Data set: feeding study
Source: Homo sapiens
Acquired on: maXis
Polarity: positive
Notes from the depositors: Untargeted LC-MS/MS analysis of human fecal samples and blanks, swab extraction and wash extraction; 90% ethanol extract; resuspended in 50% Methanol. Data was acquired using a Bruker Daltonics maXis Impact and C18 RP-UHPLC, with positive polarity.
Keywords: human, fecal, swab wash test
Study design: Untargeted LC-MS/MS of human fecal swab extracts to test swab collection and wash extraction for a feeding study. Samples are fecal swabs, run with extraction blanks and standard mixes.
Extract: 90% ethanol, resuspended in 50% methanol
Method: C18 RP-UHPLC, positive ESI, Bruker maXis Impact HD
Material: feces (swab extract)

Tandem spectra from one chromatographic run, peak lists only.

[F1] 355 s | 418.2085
# Peak m/z  Relative intensity
93.070  42
95.085  40
97.065  43
105.069  34
107.082  46
123.042  33
123.079  52
130.064  999
131.067  73
137.094  34
145.099  54
147.116  56
152.070  31
159.115  53
161.132  35
185.131  30
187.146  33
199.145  39
229.133  250
230.136  42
271.140  36
273.158  66
289.152  646
290.154  104
295.142  33
301.151  316
302.154  95
415.275  44

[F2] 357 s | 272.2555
# Peak m/z  Relative intensity
95.085  36
97.066  37
104.069  293
105.071  27
109.067  30
119.084  27
121.101  61
123.078  78
129.068  23
131.086  34
134.105  28
135.113  29
137.093  23
139.004  20
145.019  23
147.119  21
153.026  21
157.015  26
170.091  20
172.988  20
173.099  23
179.105  27
197.079  21
204.066  20
254.245  87
256.263  24
272.256  999

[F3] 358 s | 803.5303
# Peak m/z  Relative intensity
87.043  49
89.059  226
102.065  97
113.059  53
123.040  42
123.078  37
124.079  192
133.083  328
137.056  41
144.075  73
146.091  100
155.098  41
166.086  76
168.104  47
177.110  173
180.096  34
181.080  39
188.099  40
197.077  72
210.115  54
221.132  56
237.102  40
357.146  37
413.260  999
414.262  254
415.190  54
415.274  37
801.404  50

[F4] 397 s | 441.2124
# Peak m/z  Relative intensity
95.086  110
99.044  62
107.085  44
109.102  55
111.082  47
121.063  67
123.042  188
123.081  45
137.098  45
147.121  45
153.053  60
155.011  107
165.088  58
181.085  82
187.151  44
195.102  46
225.222  79
235.132  50
237.112  79
251.087  55
251.130  48
255.122  43
267.127  51
268.265  93
295.156  42
299.260  999
300.264  280
439.236  45

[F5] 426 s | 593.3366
# Peak m/z  Relative intensity
97.066  56
111.080  35
123.042  89
123.081  102
124.082  38
137.058  46
166.090  36
180.104  338
181.086  36
181.112  32
195.096  36
197.079  43
209.081  53
223.100  35
237.112  53
255.121  43
277.141  41
299.140  63
300.148  49
301.157  999
302.162  213
303.171  180
323.147  33
329.162  45
349.196  35
466.241  77
591.347  47
591.409  90

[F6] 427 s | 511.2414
# Peak m/z  Relative intensity
97.064  23
121.064  36
123.042  74
123.082  50
137.059  37
139.005  24
165.091  26
193.086  36
195.099  23
197.079  52
209.081  64
211.097  25
221.115  31
223.097  25
237.111  55
249.113  22
253.105  29
255.119  24
265.105  29
267.125  68
269.139  28
277.145  26
307.155  26
452.224  107
453.227  32
509.247  24
509.299  22
511.239  999

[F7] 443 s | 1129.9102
# Peak m/z  Relative intensity
149.134  28
163.149  22
169.124  24
177.166  21
195.139  35
209.156  22
223.171  30
245.229  24
249.187  30
263.202  24
323.276  48
341.287  149
342.291  34
359.298  999
360.301  263
361.304  36

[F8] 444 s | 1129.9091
# Peak m/z  Relative intensity
97.066  36
123.044  45
123.082  27
137.058  30
137.133  25
169.123  31
177.164  23
181.085  24
191.181  39
195.140  29
205.199  28
209.078  29
223.171  47
235.171  28
237.185  22
245.229  35
249.188  34
263.201  25
277.219  28
323.275  50
324.274  25
341.288  151
342.290  52
359.297  999
360.300  272
361.309  36
591.303  25
673.375  25

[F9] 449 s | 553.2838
# Peak m/z  Relative intensity
97.065  46
123.043  106
137.057  97
163.076  51
181.084  120
195.098  53
209.080  85
221.118  55
223.096  55
237.114  102
251.128  79
253.106  69
255.123  71
265.111  41
269.139  43
279.122  60
293.139  52
295.118  70
295.154  59
307.156  57
309.131  60
311.147  55
323.147  78
325.161  46
525.291  65
550.631  54
551.278  49
553.284  999

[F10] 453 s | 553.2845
# Peak m/z  Relative intensity
123.041  134
123.082  126
137.056  130
163.076  216
177.093  146
179.069  124
179.104  114
181.085  183
195.100  150
197.082  141
209.080  186
237.111  214
251.127  220
255.122  154
267.121  134
269.138  160
277.141  118
295.118  133
295.155  222
307.152  167
309.135  166
309.169  126
311.149  158
329.156  118
550.628  122
551.278  171
551.355  410
553.286  999

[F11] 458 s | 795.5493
# Peak m/z  Relative intensity
123.042  16
123.081  24
137.058  24
137.096  14
178.099  14
181.084  21
193.083  12
195.100  19
209.078  17
221.117  13
223.095  16
235.134  14
237.111  24
251.091  12
253.106  18
255.123  17
269.139  23
283.115  19
295.150  20
311.145  13
323.150  14
367.178  12
385.191  16
403.194  14
419.317  15
793.426  26
793.539  13
795.551  999

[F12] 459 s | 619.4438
# Peak m/z  Relative intensity
123.042  24
137.058  17
179.068  9
181.086  10
195.106  8
197.081  12
209.081  14
237.112  8
251.127  10
255.121  13
283.117  10
289.946  14
313.169  9
329.160  22
331.961  12
351.963  12
393.975  24
395.969  8
413.983  16
415.977  14
455.992  22
475.999  27
477.991  37
540.008  114
541.013  13
558.023  37
617.397  10
619.444  999

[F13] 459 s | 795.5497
# Peak m/z  Relative intensity
97.067  14
123.042  25
123.080  17
137.058  24
181.087  11
193.086  20
195.102  28
197.081  29
207.100  10
209.080  18
211.093  14
223.095  16
235.132  15
237.110  18
255.126  18
267.123  12
269.134  10
271.116  10
311.149  13
329.157  10
351.183  15
353.158  12
367.176  15
383.197  10
439.239  13
477.235  14
793.425  14
795.549  999

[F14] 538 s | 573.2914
# Peak m/z  Relative intensity
97.066  295
123.042  999
123.080  205
137.059  329
165.089  177
181.085  665
193.085  230
195.100  362
197.078  415
209.080  332
211.095  296
223.092  248
237.110  270
251.126  211
253.142  278
255.121  612
267.119  255
269.135  187
271.121  204
295.149  178
309.173  257
311.148  262
313.166  267
323.148  205
325.162  201
327.145  175
329.157  665
571.304  193

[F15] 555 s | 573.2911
# Peak m/z  Relative intensity
97.065  231
123.042  999
123.082  340
137.058  789
139.076  315
177.090  270
179.106  258
181.084  695
183.063  328
193.085  370
195.100  321
197.080  715
209.079  542
221.117  234
223.095  389
237.108  383
255.121  621
269.139  361
283.115  196
295.154  230
311.147  248
313.165  250
323.155  219
327.143  239
329.159  814
571.310  272
571.434  262
573.287  303

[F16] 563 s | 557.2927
# Peak m/z  Relative intensity
123.042  999
123.081  419
137.059  401
138.063  255
163.075  293
167.069  273
179.104  279
181.085  762
183.064  371
193.086  311
195.101  578
197.077  497
209.079  558
223.095  309
237.111  544
253.106  374
255.121  278
267.122  344
283.117  298
293.136  286
295.117  295
295.154  457
297.132  328
309.133  253
313.166  322
329.157  476
555.286  339
557.299  425

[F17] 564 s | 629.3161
# Peak m/z  Relative intensity
123.041  999
137.058  622
179.068  298
181.085  590
183.064  264
193.084  302
195.101  422
197.078  391
209.079  593
211.093  248
223.064  246
237.112  414
251.091  260
251.127  245
253.105  252
253.140  309
255.122  442
295.151  323
297.135  300
311.148  429
313.166  312
323.150  449
325.164  411
329.159  679
341.158  253
355.073  408
369.189  425
385.185  328

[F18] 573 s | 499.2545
# Peak m/z  Relative intensity
107.085  164
121.064  230
123.043  999
123.081  229
137.059  323
139.075  180
165.052  170
177.090  226
179.069  221
179.106  342
181.086  520
183.064  219
193.084  232
195.100  297
197.079  366
209.079  170
211.098  178
221.114  288
223.096  414
235.129  242
237.111  438
251.128  263
253.106  183
255.120  254
267.123  339
295.154  353
497.235  260
499.257  179

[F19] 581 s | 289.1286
# Peak m/z  Relative intensity
95.085  57
97.065  67
109.065  151
109.101  71
111.046  75
111.082  58
113.060  57
115.076  52
123.080  166
124.086  56
125.059  83
127.076  62
137.097  49
139.113  88
145.104  72
169.086  75
175.073  51
287.112  93
289.128  999

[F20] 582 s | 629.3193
# Peak m/z  Relative intensity
109.102  230
123.042  999
123.081  246
137.058  448
179.068  265
179.105  253
181.084  466
183.063  447
193.085  315
195.100  394
197.080  646
209.080  617
211.093  316
237.111  381
251.125  264
255.123  704
267.127  380
271.116  319
281.139  235
311.149  355
313.162  360
323.151  504
325.164  367
329.160  991
341.158  289
369.193  233
385.186  331
629.321  291

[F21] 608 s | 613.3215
# Peak m/z  Relative intensity
97.066  420
123.041  999
123.082  483
137.059  400
179.069  370
181.084  875
183.064  372
193.086  414
195.101  462
197.080  493
209.080  672
221.115  411
223.096  431
237.113  478
253.107  503
253.143  400
255.120  458
295.115  409
295.153  520
307.153  425
311.148  672
313.163  480
323.145  432
325.164  426
329.159  804
341.158  455
369.192  364
611.312  367

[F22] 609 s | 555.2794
# Peak m/z  Relative intensity
111.082  274
123.042  999
123.081  681
137.057  559
165.053  319
181.085  772
183.064  320
193.084  376
195.101  470
197.079  340
207.103  287
209.079  388
223.095  391
235.132  308
237.112  893
251.128  311
255.122  377
267.122  361
279.122  338
295.114  338
295.154  668
309.169  342
311.150  350
329.159  458
551.641  324
552.640  763
553.297  434
555.281  541

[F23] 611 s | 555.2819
# Peak m/z  Relative intensity
109.102  259
121.064  230
123.042  999
123.081  371
137.059  523
177.090  286
179.069  349
179.107  255
181.085  760
193.085  570
195.100  392
197.079  471
209.080  526
223.096  332
235.130  376
237.112  480
251.126  370
255.121  469
295.116  404
295.152  420
307.153  370
309.131  299
311.148  274
313.166  289
551.636  344
552.640  646
553.300  371
555.278  233

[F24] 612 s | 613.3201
# Peak m/z  Relative intensity
95.088  302
123.043  905
123.081  684
137.058  626
179.069  364
181.084  950
193.087  400
195.101  809
197.079  599
209.079  999
211.095  306
223.096  631
235.134  308
237.111  780
251.125  355
253.105  472
253.143  399
255.120  470
295.118  385
295.154  803
309.132  501
309.167  410
311.148  755
313.165  350
325.164  308
329.160  902
341.159  491
611.306  425

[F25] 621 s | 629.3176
# Peak m/z  Relative intensity
121.101  179
123.042  523
123.081  342
124.088  188
137.058  334
181.085  420
183.063  194
193.085  214
195.101  348
197.081  285
209.080  334
211.095  155
223.096  190
237.109  284
253.107  199
255.122  331
267.121  165
283.116  156
295.154  194
311.149  205
313.165  312
323.151  300
325.165  261
327.143  170
329.158  999
341.160  181
385.184  157
627.535  444

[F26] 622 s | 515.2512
# Peak m/z  Relative intensity
97.065  383
111.081  210
121.064  238
123.042  999
123.082  806
137.059  686
137.097  254
139.077  217
163.075  220
179.069  300
181.085  773
183.065  257
193.086  371
195.101  391
197.080  608
207.104  224
209.080  572
211.095  280
223.094  380
237.111  489
251.124  254
253.109  245
253.143  256
255.123  624
267.122  349
269.141  264
295.155  302
513.272  315

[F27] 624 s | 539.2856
# Peak m/z  Relative intensity
97.066  215
123.043  473
123.082  517
124.087  306
137.058  307
177.089  220
179.069  279
179.106  290
181.085  493
193.086  267
195.100  350
197.079  220
209.079  367
221.115  322
223.095  350
235.131  266
237.111  598
251.130  265
255.125  227
267.125  356
277.146  260
279.120  210
281.299  208
282.282  999
295.117  237
295.154  457
537.304  282
539.284  311

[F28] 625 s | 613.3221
# Peak m/z  Relative intensity
123.042  999
123.081  307
137.058  562
139.075  241
179.069  254
179.107  329
181.085  624
183.064  359
193.083  312
195.100  477
197.079  345
209.080  567
235.132  294
237.111  430
251.130  228
253.144  266
255.124  500
295.155  478
307.154  276
309.132  231
311.149  414
313.164  335
323.152  265
325.165  297
329.159  699
341.161  389
611.310  377
613.322  361

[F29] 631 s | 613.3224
# Peak m/z  Relative intensity
97.066  521
123.043  999
123.081  590
137.059  765
179.070  376
181.085  712
183.065  449
193.083  411
195.101  781
197.081  317
209.079  430
223.096  392
237.112  773
251.126  320
253.104  359
255.122  442
295.119  403
295.154  606
307.153  320
309.135  407
309.166  330
311.149  579
313.164  544
323.150  403
325.165  401
329.160  643
341.159  547
613.325  307

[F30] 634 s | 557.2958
# Peak m/z  Relative intensity
123.042  999
123.081  562
124.087  400
137.058  463
139.076  310
177.089  335
179.106  530
181.085  684
193.084  335
195.099  379
197.079  559
209.081  587
223.096  397
235.131  320
237.111  834
251.126  417
253.106  365
253.142  409
255.123  468
267.122  367
293.141  318
295.120  362
295.153  515
297.134  299
311.151  412
313.164  481
538.523  523
555.284  346

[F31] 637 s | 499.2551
# Peak m/z  Relative intensity
97.066  322
109.101  252
111.081  230
123.042  999
123.081  578
124.087  445
137.058  591
137.097  243
139.077  220
177.089  400
179.071  311
179.106  304
181.085  680
183.065  335
193.087  271
195.100  320
197.078  343
209.080  400
223.094  415
235.132  358
237.112  515
251.129  317
255.121  661
267.121  285
295.151  402
309.170  272
497.275  343
499.255  380

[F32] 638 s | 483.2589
# Peak m/z  Relative intensity
99.044  228
111.081  330
123.042  888
123.081  599
124.088  999
137.058  449
164.083  230
177.090  357
179.068  464
179.106  434
181.084  549
183.063  295
193.084  315
195.100  265
209.081  471
221.116  259
223.094  367
235.133  381
237.109  554
251.128  286
255.125  368
267.118  240
277.142  243
293.137  235
295.152  420
351.180  280
481.249  314
483.265  279

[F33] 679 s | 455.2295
# Peak m/z  Relative intensity
109.065  234
109.103  187
111.081  226
121.066  248
121.101  208
123.043  455
123.082  799
123.117  184
124.088  999
137.059  281
137.099  253
139.076  182
151.148  214
163.074  216
165.092  220
179.108  234
181.085  171
193.087  291
195.103  303
197.080  228
209.080  394
211.096  220
223.094  199
237.112  207
237.146  194
251.130  220
325.163  170
455.230  175

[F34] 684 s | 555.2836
# Peak m/z  Relative intensity
121.103  214
123.043  628
123.082  410
124.088  999
137.060  322
137.097  299
139.075  244
169.088  215
179.107  626
181.086  554
183.067  219
193.084  251
195.100  329
197.079  450
209.080  301
211.096  335
221.116  296
223.094  328
237.112  483
251.126  318
253.138  213
255.126  298
267.125  241
295.121  236
295.156  329
313.165  259
551.645  248
552.637  544

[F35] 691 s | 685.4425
# Peak m/z  Relative intensity
99.046  36
123.042  41
123.082  50
124.089  28
137.059  41
169.089  21
181.086  32
195.102  22
197.080  40
209.081  31
211.099  19
237.111  30
255.121  28
311.152  21
313.167  22
323.152  31
325.169  25
329.161  50
341.159  24
343.177  29
367.179  21
369.191  20
385.184  37
387.204  28
399.201  20
683.357  21
683.593  24
685.442  999

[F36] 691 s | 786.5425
# Peak m/z  Relative intensity
122.097  48
123.042  46
123.080  36
124.088  999
125.090  91
137.059  31
195.100  30
197.080  37
209.080  30
223.097  32
255.122  29
295.155  31
385.190  31
387.204  33
425.218  30
439.205  59
443.228  27
495.272  274
496.275  119
551.335  402
552.339  157
553.340  36
607.396  434
608.400  133
609.404  34
663.461  388
664.463  197
665.470  45

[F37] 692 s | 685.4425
# Peak m/z  Relative intensity
97.066  20
123.043  29
123.080  44
137.057  28
139.075  19
179.070  21
179.106  23
181.084  29
193.087  23
195.100  21
197.080  33
209.079  37
211.096  22
223.096  22
237.111  39
251.129  22
255.122  38
267.122  27
295.157  20
309.169  19
311.149  21
329.160  63
341.162  37
369.191  23
381.193  23
387.202  28
683.597  26
685.443  999

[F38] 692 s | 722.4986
# Peak m/z  Relative intensity
97.066  31
123.044  30
123.083  37
137.058  28
181.087  25
197.080  39
209.079  24
255.122  27
295.156  22
329.162  34
341.162  25
383.148  29
439.207  133
440.208  46
495.272  862
496.276  254
497.279  51
551.335  999
552.337  344
553.342  71
607.398  798
608.401  382
609.401  83
663.462  506
664.463  270
665.464  58
685.442  299
686.447  100

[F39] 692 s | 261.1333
# Peak m/z  Relative intensity
107.088  50
119.087  59
121.104  41
123.081  103
135.118  44
137.098  58
159.122  47
161.097  55
167.073  40
259.119  159
261.133  999

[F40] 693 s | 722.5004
# Peak m/z  Relative intensity
123.042  65
123.081  55
124.088  33
137.057  56
195.102  32
197.081  45
209.082  48
237.113  36
255.121  47
329.163  54
387.203  35
403.199  44
439.211  141
440.212  58
495.271  984
496.278  302
497.274  53
551.334  999
552.339  298
553.342  47
607.398  694
608.401  308
609.408  71
663.463  455
664.465  196
665.468  69
685.443  309
686.443  83

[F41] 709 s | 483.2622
# Peak m/z  Relative intensity
95.087  147
97.066  127
121.101  117
123.044  378
123.082  385
124.089  999
137.097  142
139.077  142
153.055  163
163.075  112
163.115  119
177.091  242
179.072  139
179.107  156
181.085  245
183.063  122
191.108  116
193.086  117
195.103  165
209.080  267
223.099  130
235.135  143
237.113  370
255.126  125
277.146  121
295.154  117
481.276  227
483.264  157

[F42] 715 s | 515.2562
# Peak m/z  Relative intensity
97.068  209
123.043  999
123.081  370
124.088  471
137.059  331
169.087  162
179.072  347
179.109  399
181.086  577
183.064  322
195.103  423
197.082  501
209.083  317
223.099  237
237.115  400
239.091  172
253.142  222
255.124  539
267.126  469
269.138  195
271.119  191
281.139  227
283.120  236
295.155  299
311.154  227
325.167  162
513.238  165
513.276  268

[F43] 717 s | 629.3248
# Peak m/z  Relative intensity
123.043  630
137.060  290
177.091  130
179.071  192
181.087  317
183.067  161
193.087  219
195.104  206
197.082  345
209.082  282
235.133  306
237.115  315
251.132  163
253.110  168
253.142  172
255.125  360
267.124  215
295.158  151
311.152  392
313.166  371
323.151  301
325.168  337
329.163  999
330.161  143
341.161  292
369.192  143
385.193  130
627.341  131

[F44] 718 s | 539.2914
# Peak m/z  Relative intensity
123.044  194
123.082  93
124.088  73
137.060  67
163.076  76
177.091  65
179.072  70
179.107  88
181.086  170
193.088  111
195.103  108
209.083  76
223.102  88
235.134  73
237.115  107
251.131  62
277.145  77
281.139  63
281.299  178
282.284  999
283.286  176
293.140  88
293.177  67
295.120  100
295.156  100
299.309  182
537.276  69
539.290  63

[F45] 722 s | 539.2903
# Peak m/z  Relative intensity
123.043  252
124.089  117
137.059  112
163.077  119
177.094  124
181.086  154
183.065  103
193.089  135
195.103  183
197.081  107
209.082  129
223.099  219
235.135  203
237.115  268
251.127  121
267.125  104
279.125  101
281.300  148
282.285  999
283.286  125
293.143  175
293.177  102
295.121  113
295.156  189
299.311  213
351.185  105
537.271  185
539.291  132

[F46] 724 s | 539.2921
# Peak m/z  Relative intensity
121.065  126
123.044  391
123.083  134
124.088  232
177.094  174
181.086  269
193.087  208
195.103  207
209.081  228
221.117  131
223.099  199
235.136  169
237.116  323
239.095  138
251.131  134
253.110  129
267.124  126
269.141  127
279.126  189
281.302  147
282.284  999
283.286  169
293.141  203
295.120  198
295.157  293
299.313  261
537.272  214
537.312  165

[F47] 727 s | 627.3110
# Peak m/z  Relative intensity
123.045  635
137.061  324
163.076  223
177.091  254
179.072  236
181.087  493
183.065  400
193.088  301
195.102  406
197.082  429
209.082  527
223.096  354
237.114  448
255.125  425
267.125  244
295.156  350
309.135  282
311.152  307
313.165  330
323.154  366
325.167  318
329.164  999
341.164  449
367.181  235
381.197  220
387.207  222
625.322  271
627.309  231

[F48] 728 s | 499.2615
# Peak m/z  Relative intensity
121.065  250
123.045  999
123.083  225
124.090  191
137.061  315
163.075  196
177.093  215
179.071  288
179.109  192
181.086  538
183.067  232
193.088  280
195.102  450
197.082  377
209.083  478
221.118  308
223.100  321
235.133  402
237.114  604
251.132  181
253.109  252
255.126  640
281.140  206
295.156  271
309.169  212
311.153  181
497.283  357
499.262  324

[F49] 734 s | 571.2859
# Peak m/z  Relative intensity
123.045  999
137.060  668
165.054  262
179.071  335
181.087  505
183.065  354
193.089  394
195.103  629
197.083  581
209.083  562
211.098  361
223.100  318
235.135  304
237.116  729
251.134  389
253.110  330
253.147  214
255.127  569
267.126  337
281.141  222
295.159  404
297.140  219
311.155  348
313.169  375
323.155  260
325.171  376
329.164  954
571.289  225

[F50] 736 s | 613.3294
# Peak m/z  Relative intensity
123.044  849
137.061  733
179.072  291
179.108  257
181.088  703
183.069  347
193.087  332
195.104  781
197.083  535
209.082  516
223.101  310
235.136  348
237.116  703
251.133  265
253.110  318
253.147  261
255.127  746
293.144  276
295.160  470
307.159  339
309.138  319
309.175  285
311.155  431
313.171  472
329.165  999
341.164  450
369.194  390
611.346  275

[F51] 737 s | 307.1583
# Peak m/z  Relative intensity
109.067  44
123.043  70
125.026  48
169.054  44
179.073  97
191.073  62
207.102  64
221.157  53
247.099  60
249.118  118
249.186  47
250.120  40
251.098  86
251.129  198
253.110  40
305.165  999
305.213  64
307.160  309
